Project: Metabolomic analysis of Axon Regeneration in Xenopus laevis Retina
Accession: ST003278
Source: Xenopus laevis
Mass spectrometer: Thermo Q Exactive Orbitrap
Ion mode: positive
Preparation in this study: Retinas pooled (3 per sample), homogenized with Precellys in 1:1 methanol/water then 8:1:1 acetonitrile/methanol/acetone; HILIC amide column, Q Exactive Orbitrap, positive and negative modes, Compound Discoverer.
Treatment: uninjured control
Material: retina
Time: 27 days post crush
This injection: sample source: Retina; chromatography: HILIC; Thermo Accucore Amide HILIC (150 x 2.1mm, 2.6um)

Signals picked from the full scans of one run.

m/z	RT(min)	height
318.278	1.76	2.8e5
263.088	1.76	2.8e5
217.104	1.76	2.8e5
433.282	1.76	2.0e5
742.448	1.76	1.8e5
322.134	1.76	1.8e5
273.166	1.76	1.7e5
604.352	1.76	1.5e5
334.158	1.76	1.2e5
476.305	1.77	7.7e5
358.258	1.77	2.0e5
79.030	1.77	2.0e5
190.107	1.77	1.3e5
85.067	1.77	1.2e5
116.032	1.77	1.1e5
560.326	1.77	1.1e5
251.204	1.77	9.6e4
233.174	1.79	2.4e5
159.112	1.79	1.3e5
210.133	1.79	1.3e5
69.045	1.86	8.4e5
83.062	1.91	5.7e5
536.611	1.95	1.8e5
139.050	2.00	6.1e5
462.241	2.00	4.1e5
102.128	2.00	4.1e5
284.322	2.00	3.6e5
608.383	2.00	2.2e5
428.336	2.00	1.9e5
462.297	2.00	1.7e5
278.232	2.00	1.7e5
281.099	2.00	1.4e5
217.077	2.00	1.1e5
94.065	2.00	1.1e5
280.190	2.00	1.1e5
69.045	2.02	1.2e6
105.043	2.02	9.7e5
337.145	2.02	5.8e5
564.357	2.02	4.3e5
270.278	2.02	3.0e5
312.216	2.02	2.3e5
285.327	2.02	2.3e5
506.323	2.02	1.8e5
326.157	2.02	1.3e5
141.102	2.02	1.2e5
680.478	2.02	1.2e5
134.081	2.03	1.4e5
87.056	2.03	1.3e5
82.042	2.05	1.3e5
564.888	2.07	2.1e5
578.904	2.07	2.0e5
554.904	2.07	1.9e5
199.001	2.07	1.7e5
94.053	2.07	1.2e5
133.076	2.09	1.4e6
180.058	2.09	1.1e6
88.112	2.09	8.8e5
100.112	2.09	7.6e5
220.090	2.09	4.4e5
483.164	2.09	3.9e5
173.107	2.09	3.7e5
239.148	2.09	3.7e5
421.316	2.09	3.4e5
708.509	2.09	3.4e5
460.268	2.09	3.4e5
440.408	2.09	3.4e5
179.063	2.09	3.0e5
296.294	2.09	2.9e5
105.111	2.09	2.8e5
158.154	2.09	2.7e5
206.102	2.09	2.3e5
393.285	2.09	2.2e5
468.440	2.09	2.1e5
127.123	2.09	1.8e5
462.348	2.09	1.8e5
430.242	2.09	1.6e5
219.094	2.09	1.6e5
438.378	2.09	1.5e5
449.347	2.09	1.4e5
394.351	2.09	1.4e5
358.258	2.09	1.3e5
380.336	2.09	1.2e5
326.253	2.09	1.2e5
299.120	2.09	1.2e5
736.541	2.09	1.2e5
432.237	2.09	1.1e5
444.307	2.09	1.1e5
424.362	2.09	1.1e5
410.346	2.09	1.0e5
164.040	2.09	1.0e5
254.159	2.09	9.5e4
422.383	2.09	9.5e4
334.286	2.10	1.7e5
479.295	2.10	1.6e5
186.185	2.10	1.6e5
349.182	2.10	1.5e5
279.084	2.10	1.4e5
482.404	2.10	1.4e5
119.118	2.10	1.4e5
91.054	2.10	1.3e5
130.122	2.10	1.2e5
321.130	2.10	1.2e5
516.388	2.10	1.2e5
220.117	2.10	1.1e5
242.247	2.10	1.1e5
700.419	2.10	1.1e5
264.091	2.10	1.0e5
297.246	2.10	1.0e5
382.367	2.10	9.6e4
233.078	2.14	9.5e4
167.154	2.24	6.0e5
118.086	2.24	5.8e5
132.102	2.24	5.8e5
217.104	2.24	5.1e5
263.088	2.24	4.8e5
284.322	2.24	3.9e5
312.289	2.24	3.8e5
261.130	2.24	3.7e5
270.278	2.24	3.3e5
296.294	2.24	3.2e5
116.107	2.24	2.7e5
172.169	2.24	2.2e5
284.341	2.24	2.0e5
283.318	2.24	1.9e5
349.182	2.24	1.8e5
83.053	2.24	1.8e5
144.138	2.24	1.8e5
200.200	2.24	1.4e5
291.216	2.24	1.1e5
202.180	2.24	1.1e5
438.502	2.24	1.0e5
305.156	2.26	2.9e5
155.154	2.26	9.5e4
83.062	2.28	5.4e5
328.320	2.30	1.4e5
119.085	2.30	1.0e5
100.112	2.38	1.0e6
337.145	2.38	5.8e5
284.322	2.38	4.6e5
273.166	2.38	4.6e5
118.086	2.38	4.3e5
366.291	2.38	3.6e5
285.327	2.38	2.6e5
91.054	2.38	2.5e5
242.283	2.38	2.4e5
389.396	2.38	2.2e5
301.204	2.38	2.2e5
119.085	2.38	2.1e5
652.409	2.38	1.6e5
174.185	2.38	1.1e5
282.315	2.40	9.2e5
244.190	2.40	4.7e5
318.278	2.40	4.3e5
284.339	2.40	4.1e5
97.076	2.40	3.7e5
114.128	2.40	3.5e5
277.077	2.40	3.4e5
284.337	2.40	2.6e5
336.273	2.40	2.4e5
279.083	2.40	1.9e5
228.232	2.40	1.8e5
364.341	2.40	1.6e5
655.399	2.40	1.6e5
101.108	2.40	1.4e5
314.324	2.40	1.4e5
752.513	2.40	1.3e5
295.087	2.40	1.3e5
321.130	2.40	1.1e5
160.133	2.40	1.1e5
103.095	2.40	1.1e5
602.235	2.40	1.1e5
396.455	2.40	1.1e5
361.145	2.40	1.0e5
355.123	2.40	1.0e5
452.518	2.40	1.0e5
75.094	2.40	9.9e4
91.054	2.40	9.6e4
100.087	2.42	8.5e5
115.123	2.42	3.4e5
347.130	2.42	1.6e5
88.112	2.44	1.3e6
69.045	2.44	1.3e6
228.268	2.44	9.7e5
346.309	2.44	9.7e5
326.377	2.44	9.2e5
388.393	2.44	8.8e5
308.242	2.44	8.0e5
84.058	2.44	7.7e5
102.128	2.44	7.5e5
300.289	2.44	7.3e5
139.123	2.44	7.0e5
233.201	2.44	6.7e5
130.159	2.44	6.6e5
296.242	2.44	6.3e5
301.329	2.44	6.1e5
314.304	2.44	6.0e5
118.123	2.44	5.8e5
182.190	2.44	5.7e5
353.144	2.44	5.6e5
336.236	2.44	5.4e5
285.289	2.44	5.4e5
79.990	2.44	4.9e5
111.092	2.44	4.9e5
348.325	2.44	4.8e5
105.111	2.44	4.5e5
196.205	2.44	4.1e5
87.100	2.44	3.9e5
277.113	2.44	3.1e5
374.341	2.44	3.0e5
533.386	2.44	2.9e5
338.260	2.44	2.9e5
342.263	2.44	2.7e5
472.362	2.44	2.7e5
153.138	2.44	2.3e5
322.134	2.44	2.2e5
495.089	2.44	2.2e5
387.086	2.44	2.1e5
215.125	2.44	2.1e5
330.314	2.44	2.0e5
230.247	2.44	1.9e5
612.366	2.44	1.9e5
88.095	2.44	1.7e5
511.084	2.44	1.7e5
350.166	2.44	1.6e5
71.082	2.44	1.6e5
272.294	2.44	1.6e5
365.156	2.44	1.6e5
409.182	2.44	1.5e5
376.356	2.44	1.5e5
665.464	2.44	1.5e5
110.071	2.44	1.4e5
336.242	2.44	1.4e5
371.091	2.44	1.4e5
79.042	2.44	1.4e5
536.363	2.44	1.3e5
378.197	2.44	1.3e5
277.104	2.44	1.3e5
382.440	2.44	1.2e5
493.312	2.44	1.2e5
553.312	2.44	1.2e5
264.091	2.44	1.2e5
508.580	2.44	1.2e5
129.138	2.44	1.1e5
331.208	2.44	1.1e5
283.174	2.44	1.1e5
452.320	2.44	1.1e5
214.216	2.44	1.1e5
130.086	2.44	1.1e5
709.490	2.44	1.1e5
696.436	2.44	1.1e5
313.292	2.44	1.0e5
138.091	2.44	1.0e5
280.299	2.44	9.9e4
124.076	2.44	9.9e4
405.052	2.44	9.9e4
254.283	2.44	9.7e4
286.273	2.44	9.7e4
587.273	2.44	9.6e4
259.282	2.44	9.6e4
597.338	2.44	9.4e4
550.627	2.44	9.3e4
100.040	2.45	3.1e5
83.053	2.45	1.4e5
69.045	2.51	9.4e5
74.098	2.51	1.6e5
105.042	2.56	1.3e6
149.082	2.56	1.9e5
315.308	2.56	1.3e5
313.198	2.56	1.3e5
393.208	2.56	1.2e5
375.344	2.56	9.8e4
137.045	2.58	8.9e5
182.103	2.58	3.6e5
146.980	2.58	1.6e5
312.361	2.59	1.3e6
354.408	2.59	7.5e5
270.315	2.59	5.3e5
284.322	2.59	4.9e5
374.261	2.59	4.3e5
330.199	2.59	3.0e5
195.149	2.59	3.0e5
144.982	2.59	3.0e5
865.555	2.59	2.7e5
155.117	2.59	2.7e5
360.237	2.59	2.2e5
599.388	2.59	1.8e5
349.182	2.59	1.6e5
576.431	2.59	1.6e5
279.084	2.59	1.2e5
632.493	2.59	1.0e5
864.551	2.66	5.2e5
96.056	2.68	3.6e5
72.081	2.68	2.1e5
838.536	2.70	1.3e6
748.525	2.70	1.2e6
774.541	2.70	8.4e5
154.072	2.70	7.8e5
866.567	2.70	4.4e5
812.520	2.70	1.8e5
814.536	2.72	2.2e5
776.557	2.73	8.1e5
154.072	2.73	7.8e5
750.542	2.73	6.3e5
786.505	2.73	1.1e5
788.520	2.75	3.4e5
722.510	2.75	2.8e5
724.526	2.75	1.5e5
87.836	2.75	1.3e5
122.081	2.77	3.2e5
284.327	2.77	2.0e5
762.505	2.79	3.2e5
752.558	2.79	1.7e5
88.060	2.80	2.9e5
88.172	2.80	1.3e5
84.946	2.80	1.1e5
778.572	2.80	1.1e5
766.538	2.82	9.5e5
738.505	2.82	2.4e5
199.001	2.84	1.7e5
337.145	2.85	1.4e6
326.253	2.85	5.6e5
440.266	2.85	5.2e5
458.346	2.85	4.1e5
502.372	2.85	3.6e5
546.398	2.85	3.5e5
457.293	2.85	3.4e5
590.424	2.85	3.4e5
414.320	2.85	3.1e5
634.451	2.85	3.1e5
285.327	2.85	2.6e5
483.164	2.85	2.5e5
155.154	2.85	2.2e5
146.980	2.85	2.1e5
79.030	2.85	2.0e5
168.123	2.85	1.9e5
678.477	2.85	1.9e5
309.226	2.85	1.8e5
261.130	2.85	1.6e5
99.056	2.85	1.3e5
91.054	2.85	1.2e5
838.536	2.87	1.4e6
305.302	2.87	1.4e6
312.361	2.87	1.3e6
388.253	2.87	1.3e6
532.383	2.87	9.8e5
774.541	2.87	9.7e5
576.409	2.87	8.9e5
69.045	2.87	8.7e5
432.279	2.87	8.6e5
488.357	2.87	8.3e5
212.149	2.87	8.1e5
300.289	2.87	7.9e5
250.201	2.87	7.9e5
346.309	2.87	7.8e5
864.551	2.87	7.6e5
374.261	2.87	7.3e5
308.242	2.87	7.2e5
251.185	2.87	7.2e5
557.178	2.87	7.1e5
620.435	2.87	6.9e5
444.331	2.87	6.6e5
208.117	2.87	6.5e5
348.325	2.87	6.5e5
326.377	2.87	6.5e5
270.315	2.87	6.4e5
268.211	2.87	6.1e5
866.567	2.87	6.1e5
133.076	2.87	6.0e5
277.077	2.87	5.9e5
354.408	2.87	5.9e5
195.122	2.87	5.4e5
476.305	2.87	5.4e5
263.088	2.87	5.2e5
664.461	2.87	5.1e5
239.148	2.87	4.8e5
148.096	2.87	4.7e5
198.097	2.87	4.6e5
330.199	2.87	4.6e5
240.180	2.87	4.5e5
336.236	2.87	4.3e5
353.144	2.87	4.0e5
708.487	2.87	4.0e5
233.174	2.87	3.7e5
400.305	2.87	3.5e5
562.416	2.87	3.5e5
193.133	2.87	3.4e5
322.135	2.87	3.4e5
366.291	2.87	3.2e5
296.242	2.87	3.0e5
159.112	2.87	3.0e5
520.331	2.87	3.0e5
378.197	2.87	2.8e5
522.318	2.87	2.7e5
210.169	2.87	2.7e5
576.431	2.87	2.7e5
244.190	2.87	2.7e5
478.292	2.87	2.6e5
127.123	2.87	2.6e5
387.086	2.87	2.6e5
328.232	2.87	2.5e5
